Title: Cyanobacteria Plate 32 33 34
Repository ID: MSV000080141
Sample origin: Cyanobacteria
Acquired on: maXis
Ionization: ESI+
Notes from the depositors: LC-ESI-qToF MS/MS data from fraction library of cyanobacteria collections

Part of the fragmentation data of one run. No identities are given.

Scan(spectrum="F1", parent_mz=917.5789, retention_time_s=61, peaks=[(448.2264, 89), (476.2502, 103), (477.2611, 94), (480.2552, 91), (491.2408, 114), (492.2454, 108), (503.2447, 251), (505.2579, 135), (506.2576, 128), (518.2294, 235), (519.2434, 92), (521.2488, 136), (535.2362, 153), (535.2545, 96), (536.2385, 290), (547.2308, 137), (552.2755, 347), (563.2661, 241), (565.2416, 325), (566.2562, 179), (578.2838, 194), (579.2599, 478), (580.2654, 220), (591.2603, 103), (606.2449, 123), (607.2569, 246), (608.2625, 208), (622.2798, 104), (623.2862, 98), (625.2173, 83), (639.2812, 430), (640.2816, 190), (885.5540, 163), (886.5549, 134), (901.5557, 104), (917.5782, 999)])

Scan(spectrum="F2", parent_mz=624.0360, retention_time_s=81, peaks=[(125.9915, 85), (228.9724, 58), (245.9346, 49), (269.9397, 47), (309.9516, 36), (329.9644, 52), (331.9540, 39), (351.9557, 59), (393.9774, 106), (415.9725, 35), (457.9847, 48), (475.9900, 70), (477.9838, 82), (540.0049, 188), (558.0201, 74), (622.0283, 999)])

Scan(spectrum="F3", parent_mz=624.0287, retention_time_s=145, peaks=[(212.9180, 65), (247.9346, 48), (266.9255, 84), (289.9423, 58), (290.9304, 58), (333.9507, 71), (351.9557, 119), (393.9761, 75), (413.9774, 76), (456.0056, 57), (475.9954, 81), (477.9821, 95), (539.9996, 185), (558.0165, 116), (622.0289, 999)])

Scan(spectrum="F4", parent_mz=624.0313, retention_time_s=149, peaks=[(125.9936, 104), (245.9380, 42), (269.9398, 55), (290.9312, 67), (291.9384, 58), (309.9541, 66), (329.9556, 60), (331.9547, 122), (333.9471, 57), (351.9636, 53), (393.9664, 58), (468.5573, 64), (475.9867, 76), (476.9900, 50), (477.9876, 59), (540.0062, 239), (558.0173, 119), (622.0294, 999)])

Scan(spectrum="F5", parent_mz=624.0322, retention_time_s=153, peaks=[(186.9702, 34), (189.9555, 33), (269.9365, 30), (287.9490, 40), (290.9211, 31), (329.9610, 32), (331.9531, 97), (349.9664, 34), (351.9583, 43), (373.9647, 32), (393.9689, 64), (413.9797, 41), (415.9768, 37), (455.9897, 48), (475.9964, 72), (477.9865, 101), (540.0049, 117), (541.0189, 61), (558.0198, 62), (622.0272, 999), (624.0283, 59)])

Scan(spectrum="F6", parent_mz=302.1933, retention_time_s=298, peaks=[(120.0838, 64), (141.0508, 73), (145.1024, 64), (152.0533, 71), (162.9770, 54), (166.0697, 101), (302.1943, 999)])

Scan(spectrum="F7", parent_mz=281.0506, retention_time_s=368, peaks=[(121.0277, 92), (135.1148, 37), (149.0231, 999), (150.0265, 168), (167.0344, 45), (205.0903, 31), (206.0914, 42), (241.1549, 112), (242.1617, 22), (259.1676, 49), (265.1636, 41)])

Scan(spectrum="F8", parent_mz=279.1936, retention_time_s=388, peaks=[(149.0240, 320), (150.0253, 31), (249.1909, 24), (277.1533, 31), (279.1926, 999)])

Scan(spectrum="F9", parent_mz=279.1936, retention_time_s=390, peaks=[(149.0233, 418), (150.0252, 51), (241.1611, 24), (277.2135, 24), (279.1933, 999)])

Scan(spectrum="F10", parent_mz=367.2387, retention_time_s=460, peaks=[(116.0532, 72), (156.1387, 79), (172.1132, 74), (325.2139, 100), (326.2190, 68), (343.2229, 84), (365.1296, 35), (365.1957, 74), (367.2382, 999)])

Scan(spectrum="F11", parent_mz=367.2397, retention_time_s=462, peaks=[(116.0534, 29), (156.1416, 21), (172.1143, 69), (319.1577, 21), (325.2140, 73), (327.2275, 40), (343.2250, 30), (365.1353, 55), (365.1902, 59), (367.2386, 999)])

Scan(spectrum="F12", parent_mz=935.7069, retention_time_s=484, peaks=[(325.2104, 19), (327.2292, 999), (328.2334, 216), (328.4041, 13), (329.2332, 36), (330.2432, 14), (345.2398, 172), (346.2431, 69), (629.4504, 18), (631.4702, 645), (632.4740, 227), (632.5746, 15), (633.4739, 69), (633.5877, 14)])

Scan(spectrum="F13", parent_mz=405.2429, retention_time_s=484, peaks=[(101.0027, 140), (105.0699, 43), (203.1788, 53), (226.9391, 45), (251.9911, 106), (259.2418, 55), (305.2500, 48), (327.1881, 44), (327.2295, 999), (328.2333, 238), (328.2761, 79), (329.2332, 57), (345.2394, 258), (346.2412, 111), (382.1356, 47), (391.3391, 72)])

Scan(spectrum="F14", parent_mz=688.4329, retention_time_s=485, peaks=[(250.0855, 22), (272.0664, 26), (273.0712, 14), (327.2272, 125), (328.2317, 40), (345.2376, 37), (346.2406, 32), (384.1932, 999), (385.1966, 306), (385.2738, 28), (386.1977, 59), (402.2055, 40), (403.2148, 18), (425.2260, 30), (686.4865, 14)])

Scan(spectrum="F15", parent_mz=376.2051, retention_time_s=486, peaks=[(105.0697, 175), (129.0725, 66), (176.9865, 74), (204.0799, 296), (206.0961, 47), (232.0755, 605), (233.0748, 76), (250.0867, 999), (362.1967, 50), (376.2062, 259)])

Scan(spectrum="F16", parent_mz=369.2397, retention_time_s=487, peaks=[(309.2188, 57), (327.2292, 999), (328.2328, 291), (345.2400, 161), (346.2462, 79), (369.2394, 600)])

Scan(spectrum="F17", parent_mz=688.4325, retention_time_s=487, peaks=[(325.2794, 51), (327.2296, 192), (329.2451, 47), (345.2332, 41), (384.1935, 999), (385.1956, 256), (386.2006, 75), (402.2033, 50)])

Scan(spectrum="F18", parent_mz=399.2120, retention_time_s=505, peaks=[(150.0916, 7), (156.1399, 8), (243.0703, 9), (296.2891, 7), (297.2933, 7), (399.2129, 999)])

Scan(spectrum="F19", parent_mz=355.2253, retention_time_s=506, peaks=[(97.0108, 170), (99.0250, 47), (114.0394, 31), (118.0666, 23), (129.0681, 36), (131.0863, 23), (137.0327, 54), (138.0359, 43), (139.0469, 36), (145.0881, 36), (146.0941, 70), (147.0256, 30), (147.1131, 45), (149.0306, 83), (150.0356, 97), (152.0538, 109), (156.0873, 34), (162.0406, 43), (163.0462, 126), (164.0537, 252), (166.0668, 35), (173.1327, 39), (178.0685, 999), (179.0760, 324), (190.0749, 27), (218.0976, 68), (242.1002, 38), (244.1217, 33), (258.1286, 48), (324.1766, 182), (325.1763, 60), (326.1955, 132)])

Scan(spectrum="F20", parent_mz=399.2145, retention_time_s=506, peaks=[(137.0800, 5), (150.0896, 5), (156.1380, 19), (210.0920, 5), (243.0724, 15), (399.2143, 999)])

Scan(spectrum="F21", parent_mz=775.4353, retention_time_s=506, peaks=[(156.1381, 39), (243.0722, 16), (300.1436, 10), (399.2146, 999), (399.8663, 21), (400.2153, 370), (401.2091, 138), (402.2101, 18)])

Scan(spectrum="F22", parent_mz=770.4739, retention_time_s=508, peaks=[(100.0740, 11), (156.1383, 272), (157.1420, 17), (243.0710, 21), (377.2299, 319), (378.2309, 98), (379.2255, 37), (399.2114, 999), (400.2143, 22)])

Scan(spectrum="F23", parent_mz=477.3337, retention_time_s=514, peaks=[(399.2103, 228), (400.2134, 50), (401.2069, 159), (477.3339, 999)])

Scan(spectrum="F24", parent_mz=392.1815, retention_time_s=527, peaks=[(97.0112, 98), (118.0634, 71), (119.0240, 41), (119.0739, 66), (130.0677, 45), (136.0187, 36), (150.0354, 71), (152.0535, 532), (153.0615, 98), (154.0532, 40), (164.0526, 248), (166.0674, 39), (171.1169, 46), (178.0696, 220), (179.0764, 152), (180.0768, 42), (181.0984, 46), (191.0731, 38), (202.0662, 38), (204.0822, 36), (216.0841, 50), (218.0981, 101), (230.0983, 36), (242.0997, 51), (244.1127, 50), (245.1117, 39), (256.1131, 53), (258.1324, 88), (272.1467, 36), (324.1750, 62), (349.1913, 38), (356.2016, 37), (360.1520, 338), (361.1590, 45), (362.1530, 191), (392.1818, 999)])

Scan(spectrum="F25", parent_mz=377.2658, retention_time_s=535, peaks=[(105.0698, 85), (156.1369, 177), (301.2104, 53), (317.2418, 56), (377.2664, 999)])

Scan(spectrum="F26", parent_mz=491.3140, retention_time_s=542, peaks=[(473.2990, 44), (491.3128, 999)])

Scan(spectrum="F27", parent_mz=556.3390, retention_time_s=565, peaks=[(556.3377, 999)])

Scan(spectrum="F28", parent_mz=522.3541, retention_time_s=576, peaks=[(167.0769, 78), (522.3547, 999)])

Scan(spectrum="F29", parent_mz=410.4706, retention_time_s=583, peaks=[(410.4715, 999)])

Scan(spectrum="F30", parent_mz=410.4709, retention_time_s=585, peaks=[(410.4731, 999)])

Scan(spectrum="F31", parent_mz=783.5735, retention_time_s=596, peaks=[(171.0060, 11), (281.1737, 13), (301.1396, 47), (393.2976, 999), (394.3016, 221), (395.3033, 30), (413.2666, 337), (414.2703, 117), (415.2723, 20)])

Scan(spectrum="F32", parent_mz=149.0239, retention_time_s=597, peaks=[(121.0281, 204), (149.0231, 999)])

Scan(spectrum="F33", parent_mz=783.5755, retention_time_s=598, peaks=[(171.0053, 16), (281.1712, 16), (301.1401, 69), (302.1429, 11), (303.1639, 12), (393.2977, 999), (393.8382, 10), (394.3009, 230), (395.3024, 40), (413.2660, 459), (414.2691, 128), (415.2707, 24)])

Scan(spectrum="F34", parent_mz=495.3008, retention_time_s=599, peaks=[(163.1118, 83), (301.1355, 246), (413.2660, 327), (414.2680, 558), (415.2774, 102), (495.2996, 999)])

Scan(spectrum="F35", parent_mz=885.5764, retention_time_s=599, peaks=[(301.1425, 46), (413.2656, 529), (414.2681, 110), (415.2780, 41), (473.3414, 35), (494.5637, 152), (495.3009, 999), (495.5757, 130), (496.3026, 316), (496.5665, 50), (497.3341, 101), (513.3007, 66), (521.2612, 50), (531.2330, 34), (549.2507, 59), (550.2522, 95), (591.2563, 175), (608.2682, 41), (609.2728, 120), (610.2718, 70), (883.5608, 42), (885.5748, 55)])

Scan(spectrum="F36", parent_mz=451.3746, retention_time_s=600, peaks=[(301.1386, 65), (412.6861, 27), (413.2663, 999), (414.2674, 244), (451.3786, 192)])

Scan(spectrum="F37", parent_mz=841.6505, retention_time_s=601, peaks=[(295.1743, 53), (301.1448, 68), (302.1495, 61), (413.2666, 999), (414.2701, 221), (415.2722, 135), (447.2839, 77), (448.2933, 72), (451.3169, 52), (451.3767, 540), (452.3133, 56), (452.3807, 180), (453.3059, 49), (839.5233, 58)])

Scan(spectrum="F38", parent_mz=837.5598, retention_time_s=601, peaks=[(301.1375, 147), (391.2238, 65), (410.4691, 41), (413.2649, 999), (414.2686, 200), (415.2674, 55), (445.3266, 66), (447.2854, 402), (448.2892, 149), (449.2940, 51), (451.3771, 127), (452.3788, 66), (835.7261, 45), (837.5602, 82)])

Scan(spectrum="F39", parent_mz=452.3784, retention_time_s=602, peaks=[(413.2672, 999), (414.2698, 233), (452.3773, 144)])

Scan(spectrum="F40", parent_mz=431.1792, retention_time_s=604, peaks=[(132.0798, 63), (135.1142, 23), (202.1581, 89), (203.1628, 30), (401.1378, 36), (415.1495, 78), (416.1536, 100), (429.3280, 25), (431.1796, 999)])
